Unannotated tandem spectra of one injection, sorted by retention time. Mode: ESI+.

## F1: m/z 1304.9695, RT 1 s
{"peaks": [[663.9432, 1], [681.9577, 1], [683.9532, 22], [684.9518, 3], [685.9504, 11], [686.9876, 1], [701.9623, 100], [702.9651, 11], [703.9597, 40], [704.9666, 5], [711.9604, 18], [712.9547, 3], [713.9557, 9], [1304.9675, 17]]}

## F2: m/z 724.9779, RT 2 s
{"peaks": [[475.9882, 3], [582.0095, 4], [602.0205, 7], [622.0308, 5], [637.9526, 6], [661.9413, 3], [663.9482, 3], [681.9595, 10], [682.9620, 3], [683.9475, 26], [684.9449, 4], [685.9459, 5], [701.9609, 100], [702.9582, 10], [703.9586, 38], [704.9592, 6], [705.9868, 3], [711.9552, 27], [712.9663, 3], [713.9506, 14], [724.9701, 5]]}

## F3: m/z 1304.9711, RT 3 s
{"peaks": [[602.0303, 1], [681.9619, 2], [683.9523, 24], [684.9540, 3], [685.9528, 12], [686.9537, 4], [701.7723, 1], [701.9628, 100], [702.9634, 11], [703.9603, 47], [704.9664, 8], [705.9604, 2], [711.9572, 18], [712.9579, 4], [713.9527, 8], [714.9572, 2], [1304.9723, 22]]}

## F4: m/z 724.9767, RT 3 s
{"peaks": [[582.0187, 3], [602.0290, 8], [622.0327, 5], [639.9378, 4], [663.9434, 3], [681.9542, 12], [683.9507, 29], [684.9494, 4], [685.9557, 13], [701.9628, 100], [702.9622, 21], [703.9587, 48], [704.9655, 4], [711.9563, 24], [712.9571, 4], [713.9563, 11], [724.9722, 7]]}

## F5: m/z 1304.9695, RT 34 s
{"peaks": [[681.9510, 2], [683.9491, 21], [684.9642, 3], [685.9499, 7], [701.9618, 100], [702.8988, 2], [702.9633, 14], [703.9581, 46], [704.9630, 7], [711.9534, 21], [712.9589, 4], [713.9534, 7], [1304.9667, 21]]}

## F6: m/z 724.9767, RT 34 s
{"peaks": [[582.0106, 7], [602.0213, 12], [663.9536, 5], [677.9837, 4], [681.9589, 13], [683.9506, 28], [685.9504, 14], [701.9625, 100], [702.9581, 16], [703.9590, 57], [704.9673, 7], [705.9657, 4], [711.9563, 28], [712.9577, 4], [713.9587, 7], [724.9772, 7]]}

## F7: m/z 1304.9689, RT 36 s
{"peaks": [[562.0069, 1], [602.0207, 1], [622.0286, 1], [637.9490, 1], [663.9463, 1], [683.9507, 19], [684.9613, 2], [685.9556, 9], [686.9442, 1], [701.9614, 100], [702.9637, 12], [703.8071, 1], [703.9587, 36], [704.9706, 5], [711.9546, 16], [712.9616, 2], [713.9629, 6], [1304.9733, 17]]}

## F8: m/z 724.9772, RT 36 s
{"peaks": [[582.0122, 14], [602.0168, 10], [619.9404, 4], [637.9448, 5], [639.9455, 6], [663.9417, 7], [681.9523, 18], [683.9512, 24], [684.9525, 7], [685.9471, 3], [701.9603, 100], [702.9687, 11], [703.9625, 47], [704.9619, 5], [711.9576, 25], [712.9627, 5], [713.9515, 10], [724.9796, 4]]}

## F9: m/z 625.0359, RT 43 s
{"peaks": [[331.9555, 1], [351.9609, 1], [393.9707, 2], [413.9774, 1], [415.9733, 2], [455.9883, 2], [475.9940, 2], [477.9902, 4], [540.0062, 11], [541.0090, 2], [558.0169, 3], [622.0288, 100], [623.0311, 19]]}

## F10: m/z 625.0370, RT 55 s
{"peaks": [[331.9543, 1], [393.9698, 2], [413.9779, 2], [415.9732, 2], [455.9885, 3], [475.9945, 3], [477.9908, 5], [540.0054, 12], [541.0098, 1], [558.0190, 3], [622.0281, 100], [623.0312, 17]]}

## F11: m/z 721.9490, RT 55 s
{"peaks": [[582.0208, 10], [602.0250, 6], [622.0192, 4], [637.9545, 9], [681.9607, 13], [683.9440, 21], [685.9500, 5], [701.9592, 100], [702.9563, 12], [703.9579, 22], [711.9625, 24], [712.9518, 9], [713.9562, 5]]}

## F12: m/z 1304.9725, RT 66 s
{"peaks": [[602.0171, 1], [681.9648, 3], [683.9557, 22], [684.9458, 3], [685.9481, 11], [686.9539, 1], [701.8317, 1], [701.9612, 100], [702.9649, 15], [703.8047, 1], [703.9590, 42], [704.9619, 6], [711.9535, 16], [712.9765, 3], [713.9584, 8], [714.9649, 1], [724.9828, 1], [1304.9700, 20]]}

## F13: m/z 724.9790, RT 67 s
{"peaks": [[123.9682, 3], [562.0033, 3], [582.0167, 10], [602.0261, 5], [622.0276, 3], [637.9621, 3], [643.9235, 3], [663.9476, 8], [681.9584, 9], [682.9553, 3], [683.9551, 27], [684.9651, 4], [685.9560, 13], [701.9631, 100], [702.9581, 18], [703.9592, 44], [711.9553, 23], [712.9651, 4], [713.9518, 6], [724.9722, 5]]}

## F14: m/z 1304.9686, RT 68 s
{"peaks": [[602.0166, 2], [637.9488, 1], [681.9604, 2], [683.9486, 22], [684.9363, 2], [685.9459, 9], [686.9545, 1], [701.9620, 100], [702.9626, 14], [703.8450, 1], [703.9598, 41], [704.9644, 6], [705.9615, 1], [711.9553, 18], [712.9688, 3], [713.8987, 1], [713.9543, 8], [714.9794, 2], [1304.9752, 19]]}

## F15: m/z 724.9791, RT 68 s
{"peaks": [[560.9985, 4], [582.0165, 12], [583.0187, 4], [602.0174, 8], [622.0268, 4], [681.9551, 10], [682.9749, 4], [683.9495, 29], [684.9390, 5], [685.9467, 13], [701.9604, 100], [702.9590, 10], [703.9615, 54], [704.9672, 7], [711.9515, 25], [712.9604, 5], [713.9498, 9], [724.9742, 10]]}

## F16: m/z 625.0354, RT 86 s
{"peaks": [[331.9545, 1], [393.9712, 2], [413.9783, 1], [415.9713, 2], [455.9890, 2], [475.9947, 2], [477.9898, 4], [540.0068, 10], [541.0098, 2], [558.0159, 3], [622.0289, 100], [623.0314, 18]]}

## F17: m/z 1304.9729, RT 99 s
{"peaks": [[582.0113, 1], [681.9597, 3], [683.9470, 20], [684.9613, 4], [685.9545, 9], [686.9449, 1], [701.8319, 2], [701.9628, 100], [702.9091, 2], [702.9672, 8], [703.8557, 2], [703.9607, 34], [704.9633, 5], [711.9562, 14], [712.9077, 1], [712.9590, 2], [713.9523, 7], [714.9586, 2], [1304.9717, 18]]}

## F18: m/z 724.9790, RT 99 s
{"peaks": [[582.0145, 13], [602.0118, 3], [611.7076, 3], [663.9498, 4], [665.9540, 3], [681.9540, 7], [683.8849, 4], [683.9464, 29], [684.9574, 4], [685.9415, 8], [701.9604, 100], [702.9694, 8], [703.9603, 55], [704.9144, 3], [704.9620, 8], [711.9598, 24], [712.9604, 4], [713.9557, 10], [724.9745, 4]]}

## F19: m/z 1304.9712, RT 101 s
{"peaks": [[582.0245, 1], [602.0289, 1], [681.9612, 2], [683.9532, 22], [684.9544, 6], [685.9467, 8], [686.9494, 2], [701.9614, 100], [702.9641, 16], [703.8668, 1], [703.9610, 51], [704.9648, 5], [705.9614, 3], [711.9547, 21], [712.9641, 3], [713.9513, 8], [1304.9652, 18]]}

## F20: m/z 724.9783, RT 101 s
{"peaks": [[518.0074, 3], [562.0052, 3], [582.0123, 8], [602.0262, 9], [637.9452, 7], [663.9579, 3], [665.9324, 3], [681.9603, 11], [683.8995, 2], [683.9544, 22], [684.9430, 5], [685.9500, 11], [701.9606, 100], [702.9614, 13], [703.9567, 39], [704.9647, 7], [711.9575, 23], [712.9483, 3], [713.9537, 9], [724.9700, 6]]}

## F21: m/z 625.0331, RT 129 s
{"peaks": [[331.9533, 2], [351.9592, 1], [393.9698, 3], [413.9789, 2], [415.9733, 2], [455.9875, 3], [475.9941, 3], [477.9894, 5], [540.0063, 13], [541.0099, 2], [558.0150, 4], [622.0288, 100], [623.0325, 19]]}

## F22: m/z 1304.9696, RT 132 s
{"peaks": [[582.0154, 1], [602.0235, 1], [681.9547, 4], [683.9492, 21], [684.9540, 3], [685.9641, 8], [701.9601, 100], [702.9617, 14], [703.9608, 49], [704.9637, 6], [711.9590, 19], [712.9525, 4], [713.9549, 8], [714.9525, 2], [724.9681, 1], [1304.9711, 15]]}

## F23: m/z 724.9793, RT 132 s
{"peaks": [[582.0137, 8], [602.0154, 7], [622.0370, 5], [665.9515, 7], [681.9507, 9], [683.9445, 30], [685.9552, 8], [701.9592, 100], [702.9547, 7], [703.9611, 36], [704.9626, 5], [711.9504, 24], [712.9691, 8], [713.9562, 9], [724.9698, 7]]}

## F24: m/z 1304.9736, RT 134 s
{"peaks": [[582.0171, 2], [681.9404, 2], [683.9526, 21], [684.9600, 2], [685.9550, 7], [686.9561, 2], [701.8797, 2], [701.9608, 100], [702.9616, 13], [703.8737, 2], [703.9592, 44], [704.9783, 6], [711.8868, 2], [711.9612, 22], [712.9623, 2], [713.9552, 11], [724.9882, 1], [1304.9706, 22]]}

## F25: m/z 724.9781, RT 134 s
{"peaks": [[582.0110, 4], [602.0261, 9], [622.0266, 6], [637.9479, 6], [663.9424, 3], [665.9513, 5], [681.9556, 11], [682.9442, 4], [683.9537, 27], [685.9518, 16], [701.9622, 100], [702.9679, 12], [703.9572, 53], [705.9600, 4], [711.9553, 32], [712.9623, 4], [713.9608, 11], [724.9794, 4]]}

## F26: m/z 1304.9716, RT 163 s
{"peaks": [[622.0279, 2], [681.9539, 2], [683.9502, 18], [684.9620, 4], [685.9526, 8], [701.9606, 100], [702.9581, 14], [703.9597, 49], [704.9716, 6], [711.9574, 27], [712.9559, 4], [713.9562, 10], [1304.9714, 18]]}

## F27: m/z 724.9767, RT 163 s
{"peaks": [[539.9268, 4], [582.0106, 8], [602.0236, 5], [622.0279, 14], [639.9543, 4], [681.9543, 11], [683.9550, 31], [684.9532, 5], [685.9535, 16], [701.9012, 6], [701.9632, 100], [702.9642, 14], [703.9569, 42], [704.9613, 10], [711.9586, 34], [712.9608, 7], [713.9530, 19], [724.9705, 9]]}

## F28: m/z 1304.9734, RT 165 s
{"peaks": [[683.8886, 2], [683.9542, 22], [684.9668, 3], [685.9556, 11], [686.9474, 2], [701.9626, 100], [702.9650, 12], [703.9594, 48], [704.9581, 10], [711.9589, 18], [712.9668, 2], [713.9559, 13], [1304.9767, 24]]}

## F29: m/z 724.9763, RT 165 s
{"peaks": [[582.0143, 10], [602.0220, 13], [621.9357, 5], [622.0292, 5], [637.9647, 5], [681.9559, 11], [683.9536, 21], [685.9469, 10], [701.9611, 100], [702.9642, 15], [703.9616, 42], [704.9555, 7], [711.9614, 26], [713.9646, 6]]}

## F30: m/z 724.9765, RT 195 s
{"peaks": [[582.0193, 16], [602.0188, 6], [621.9902, 6], [661.9516, 8], [663.9343, 5], [665.9480, 5], [681.9514, 10], [683.9492, 22], [684.9633, 7], [685.9515, 10], [701.9596, 100], [702.9587, 10], [703.9590, 47], [704.9634, 8], [711.9587, 23], [713.9690, 8], [724.9749, 8]]}

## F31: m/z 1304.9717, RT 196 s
{"peaks": [[683.9498, 28], [685.9454, 11], [701.9609, 100], [702.9744, 8], [703.9620, 53], [704.9608, 11], [711.9634, 27], [712.9561, 5], [713.9595, 9], [1304.9613, 29]]}

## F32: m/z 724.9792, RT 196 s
{"peaks": [[540.9887, 5], [557.8448, 6], [582.0186, 5], [602.0237, 10], [622.0250, 8], [637.9713, 5], [643.9423, 5], [663.9472, 5], [681.9521, 11], [683.9558, 23], [684.9434, 5], [685.9407, 11], [701.9613, 100], [702.9702, 11], [703.9553, 31], [711.9543, 26], [713.9686, 7], [724.9802, 11]]}

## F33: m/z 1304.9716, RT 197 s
{"peaks": [[644.0093, 5], [683.9522, 17], [684.9489, 4], [685.9637, 9], [701.9601, 100], [702.9735, 11], [703.9590, 42], [704.9630, 5], [705.9635, 4], [711.9581, 20], [713.9579, 5], [1304.9606, 22]]}

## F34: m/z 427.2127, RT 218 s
{"peaks": [[84.0818, 4], [116.9509, 7], [118.9499, 3], [138.1285, 64], [139.1318, 6], [156.1391, 4], [218.0605, 20], [220.0583, 6], [228.0561, 5], [236.0706, 100], [237.0736, 11], [238.0686, 39], [239.0733, 2], [245.0704, 51], [246.0666, 27], [247.0691, 23], [248.0645, 12], [355.1784, 3], [373.1913, 27], [374.1961, 3], [375.1894, 13], [376.1934, 2]]}

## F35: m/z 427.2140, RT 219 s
{"peaks": [[72.0825, 5], [84.0825, 4], [89.9401, 3], [116.9502, 7], [138.1280, 77], [139.1321, 8], [156.1381, 3], [218.0612, 18], [220.0596, 9], [227.0590, 2], [228.0534, 5], [236.0706, 100], [237.0724, 13], [238.0690, 41], [239.0723, 3], [245.0704, 26], [246.0677, 25], [247.0683, 16], [248.0637, 13], [373.1904, 23], [374.1954, 5], [375.1907, 7]]}

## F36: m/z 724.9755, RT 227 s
{"peaks": [[582.0115, 6], [602.0124, 7], [622.0278, 12], [681.9639, 10], [683.9466, 24], [684.9585, 9], [685.9454, 9], [701.8740, 5], [701.9594, 100], [702.9661, 20], [703.9572, 37], [704.9694, 7], [711.9559, 45], [713.9585, 9]]}

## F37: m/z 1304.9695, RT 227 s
{"peaks": [[140.0710, 5], [622.0367, 8], [683.9466, 21], [684.9568, 4], [685.9463, 10], [701.9625, 100], [702.9583, 17], [703.9648, 29], [704.9635, 8], [711.9622, 17], [712.9502, 4], [713.9490, 9], [1304.9653, 13]]}

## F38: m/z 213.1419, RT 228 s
{"peaks": [[69.0456, 2], [84.9608, 3], [90.9053, 4], [95.0070, 26], [100.0222, 5], [111.0381, 46], [112.0378, 5], [113.0164, 30], [127.0331, 16], [129.0486, 100], [130.0494, 9], [131.0276, 12], [131.9296, 5], [145.0433, 31], [149.9394, 2], [177.0847, 6], [179.0993, 10], [180.1026, 2], [195.0918, 4], [195.1318, 14], [197.1104, 6], [213.1407, 14]]}

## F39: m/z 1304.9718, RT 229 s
{"peaks": [[681.9626, 6], [683.9559, 12], [684.9451, 4], [685.9488, 6], [686.9442, 5], [701.9638, 100], [702.9633, 19], [703.9595, 50], [704.9556, 5], [711.9499, 16], [712.9622, 5], [713.9514, 7], [1304.9780, 15]]}

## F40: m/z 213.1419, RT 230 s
{"peaks": [[69.0460, 3], [77.0065, 3], [84.9604, 7], [90.9038, 6], [95.0068, 23], [100.0212, 5], [111.0379, 64], [112.0378, 4], [113.0168, 26], [127.0325, 18], [129.0479, 100], [130.0498, 6], [131.0278, 16], [131.9309, 6], [145.0434, 31], [147.0218, 3], [177.0827, 6], [179.1004, 7], [195.0964, 7], [195.1313, 22], [197.1096, 5], [213.1416, 20]]}

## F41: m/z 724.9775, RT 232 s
{"peaks": [[582.0080, 9], [602.0276, 12], [622.0292, 5], [663.9425, 5], [681.9597, 8], [683.9518, 27], [685.9311, 9], [701.8977, 8], [701.9608, 100], [702.9612, 18], [703.9620, 44], [711.9556, 30], [713.9589, 11], [714.9546, 5]]}

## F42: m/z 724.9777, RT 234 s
{"peaks": [[562.0175, 5], [582.0139, 10], [602.0256, 9], [622.0446, 6], [681.9623, 14], [683.9612, 26], [685.9576, 8], [701.8779, 5], [701.9569, 100], [702.9683, 9], [703.9647, 30], [711.9521, 31], [712.9462, 6], [713.9550, 15], [724.9758, 10]]}

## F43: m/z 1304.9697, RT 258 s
{"peaks": [[683.9515, 21], [684.9418, 4], [685.9407, 10], [701.9617, 100], [702.9580, 9], [703.9646, 53], [711.9506, 10], [713.9495, 9], [1304.9703, 17]]}

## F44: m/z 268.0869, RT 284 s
{"peaks": [[69.0466, 3], [84.9601, 3], [103.9564, 4], [121.9671, 8], [123.9646, 2], [131.9659, 3], [147.9814, 32], [149.9806, 16], [157.9765, 17], [159.9728, 6], [163.0023, 3], [170.9968, 16], [172.9996, 6], [186.0192, 2], [197.0137, 100], [198.0154, 9], [199.0121, 44], [212.0375, 37], [213.0399, 4], [214.0362, 14], [227.0599, 7], [229.0590, 2]]}

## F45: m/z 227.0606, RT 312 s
{"peaks": [[62.9307, 4], [72.9382, 2], [84.9606, 2], [96.9388, 2], [101.9516, 2], [114.0904, 5], [116.9732, 2], [129.0624, 2], [129.9698, 7], [131.0598, 2], [141.9564, 2], [147.9821, 100], [148.0873, 2], [148.9862, 5], [149.9813, 35], [157.9771, 48], [159.9761, 15], [163.0049, 7], [172.9966, 2], [197.0128, 34], [198.0148, 3], [199.0100, 8]]}

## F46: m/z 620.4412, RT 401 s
{"peaks": [[289.9443, 7], [292.9232, 3], [329.9617, 3], [331.9559, 10], [333.9492, 4], [351.9612, 8], [352.9426, 4], [353.9578, 4], [373.9639, 4], [393.9712, 21], [395.9674, 6], [413.9774, 14], [415.9723, 11], [455.9883, 20], [457.9840, 5], [475.9956, 18], [477.9884, 36], [478.9825, 5], [540.0067, 100], [541.0096, 10], [558.0167, 29], [559.0214, 5]]}

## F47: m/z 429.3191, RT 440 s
{"peaks": [[146.9768, 5], [311.2937, 100], [312.2997, 22], [429.3182, 75]]}

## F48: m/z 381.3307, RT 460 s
{"peaks": [[111.0373, 13], [112.0383, 2], [127.0332, 7], [129.0481, 20], [131.0294, 3], [145.0450, 20], [347.2902, 3], [363.3185, 13], [364.3196, 4], [365.2978, 6], [366.3065, 3], [381.3299, 100]]}

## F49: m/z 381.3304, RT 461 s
{"peaks": [[111.0378, 13], [112.0403, 2], [113.0164, 3], [113.0320, 2], [127.0324, 7], [129.0487, 31], [130.0487, 5], [131.0270, 3], [145.0431, 15], [146.0434, 1], [169.0804, 1], [345.2814, 2], [347.2876, 6], [349.2784, 1], [361.3023, 1], [363.3199, 13], [364.3197, 4], [365.3001, 6], [366.3054, 2], [381.3309, 100]]}

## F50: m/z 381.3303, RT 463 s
{"peaks": [[95.0051, 2], [100.0223, 1], [111.0380, 15], [112.0385, 1], [113.0165, 4], [127.0324, 8], [128.0342, 2], [129.0482, 28], [130.0507, 3], [131.0283, 6], [145.0429, 15], [146.0468, 2], [147.0415, 1], [345.2763, 2], [346.2705, 1], [347.2884, 7], [348.2914, 1], [363.3181, 15], [364.3222, 5], [365.2986, 6], [366.3013, 2], [381.3304, 100]]}

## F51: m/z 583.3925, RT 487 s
{"peaks": [[255.2309, 7], [284.2675, 6], [558.0195, 11], [583.3930, 100]]}

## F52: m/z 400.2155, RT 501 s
{"peaks": [[103.9547, 13], [105.9532, 9], [115.9632, 10], [121.9672, 100], [123.9640, 44], [131.9631, 45], [133.9608, 30], [144.9829, 24], [146.9804, 12], [162.9697, 24], [164.9772, 9], [180.9927, 7], [191.0132, 10], [205.0257, 14], [207.0289, 7], [219.0427, 13], [233.0567, 11], [259.1500, 18], [261.1498, 7], [317.1505, 12], [319.1350, 6], [333.2490, 8]]}

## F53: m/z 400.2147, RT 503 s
{"peaks": [[103.9557, 23], [115.9645, 7], [121.9668, 100], [123.9651, 29], [131.9622, 33], [133.9599, 10], [144.9815, 16], [153.1285, 5], [162.9711, 14], [171.0228, 5], [175.9763, 7], [176.9885, 5], [191.0129, 5], [201.0697, 5], [205.0291, 12], [219.0468, 10], [233.0615, 6], [259.1480, 14], [260.1509, 6], [311.2971, 16], [319.1396, 6], [333.2562, 7]]}

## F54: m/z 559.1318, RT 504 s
{"peaks": [[207.0318, 2], [223.0636, 9], [224.0642, 7], [225.0506, 5], [226.0424, 3], [227.0356, 2], [267.0019, 3], [267.9990, 2], [281.0518, 3], [282.0488, 3], [283.0454, 3], [287.0045, 2], [299.0598, 7], [300.0601, 3], [301.0583, 6], [355.0710, 4], [356.0725, 7], [357.0672, 21], [358.0646, 9], [371.1022, 2], [373.1003, 2], [559.1293, 100]]}

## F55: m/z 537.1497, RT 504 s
{"peaks": [[73.0477, 10], [207.0307, 17], [223.0641, 36], [224.0639, 11], [225.0433, 42], [266.9987, 46], [268.0015, 9], [268.9807, 7], [281.0516, 29], [282.0462, 7], [283.0378, 7], [285.0088, 56], [287.0068, 10], [299.0626, 37], [300.0600, 15], [301.0611, 10], [303.0193, 7], [355.0696, 100], [356.0706, 29], [357.0682, 20], [371.0997, 16], [372.1038, 7]]}

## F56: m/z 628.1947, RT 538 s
{"peaks": [[73.0483, 12], [149.0449, 8], [207.0321, 8], [223.0642, 54], [224.0641, 12], [225.0443, 20], [266.9995, 19], [281.0511, 21], [282.0527, 6], [285.0094, 30], [286.0096, 10], [297.0822, 5], [299.0619, 40], [300.0636, 10], [301.0566, 6], [341.0178, 14], [355.0699, 100], [356.0703, 33], [357.0703, 20], [359.0285, 19], [371.0995, 25], [429.0869, 5]]}

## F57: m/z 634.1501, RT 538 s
{"peaks": [[223.0631, 4], [224.0626, 5], [225.0573, 5], [281.0516, 2], [282.0578, 2], [283.0578, 3], [283.2658, 4], [285.0156, 2], [287.0040, 2], [299.0617, 2], [301.0586, 5], [302.0613, 4], [355.0748, 3], [356.0729, 7], [357.0685, 12], [358.0676, 10], [359.0688, 4], [361.0230, 4], [372.1033, 2], [374.1007, 3], [393.3038, 2], [634.1504, 100]]}

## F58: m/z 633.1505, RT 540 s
{"peaks": [[207.0362, 5], [223.0626, 13], [224.0658, 6], [225.0551, 6], [226.0588, 3], [227.0381, 4], [282.0629, 3], [283.0462, 3], [287.0113, 4], [300.0644, 6], [301.0639, 11], [343.0156, 3], [355.0670, 8], [356.0659, 9], [357.0666, 18], [358.0709, 6], [361.0269, 5], [373.1030, 6], [375.0756, 3], [394.3034, 3], [631.5789, 4], [633.1500, 100]]}

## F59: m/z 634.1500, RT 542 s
{"peaks": [[170.0534, 16], [283.2657, 53], [309.2784, 20], [311.2912, 19], [356.0648, 19], [393.2923, 16], [634.1467, 100]]}

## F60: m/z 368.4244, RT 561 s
{"peaks": [[83.0513, 8], [91.0559, 5], [101.0595, 17], [102.0647, 5], [111.0455, 31], [129.0547, 37], [324.3258, 10], [368.4251, 100]]}

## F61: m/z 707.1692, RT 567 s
{"peaks": [[73.0475, 2], [223.0635, 7], [224.0696, 2], [225.0541, 3], [267.0000, 2], [281.0500, 2], [285.0085, 3], [286.0108, 2], [299.0632, 5], [301.0611, 4], [343.0141, 2], [355.0688, 9], [356.0697, 8], [357.0685, 11], [358.0716, 4], [359.0297, 5], [360.0219, 2], [361.0270, 5], [371.1020, 2], [373.0959, 3], [431.0828, 2], [707.1687, 100]]}

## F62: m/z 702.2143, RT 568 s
{"peaks": [[149.0453, 8], [223.0639, 36], [224.0645, 8], [225.0438, 12], [266.9983, 12], [281.0504, 18], [285.0092, 23], [297.0826, 13], [299.0618, 39], [341.0183, 18], [355.0701, 100], [356.0714, 30], [357.0679, 14], [359.0283, 29], [360.0290, 12], [361.0264, 8], [371.0998, 21], [372.1024, 9], [373.0949, 8], [429.0904, 20], [430.0876, 12], [445.1209, 7]]}

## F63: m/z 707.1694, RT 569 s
{"peaks": [[223.0628, 5], [224.0654, 6], [225.0599, 3], [281.0513, 6], [285.0094, 8], [286.0074, 4], [287.0098, 3], [299.0628, 5], [300.0639, 4], [301.0596, 4], [343.0180, 3], [355.0710, 11], [356.0709, 12], [357.0687, 15], [358.0665, 4], [359.0260, 4], [361.0234, 4], [371.0973, 4], [373.1033, 4], [374.0961, 4], [431.0859, 4], [707.1682, 100]]}

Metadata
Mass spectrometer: maXis
Run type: blank
Data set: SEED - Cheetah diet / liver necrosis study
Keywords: cheetah, liver, diet, food, fecal
MassIVE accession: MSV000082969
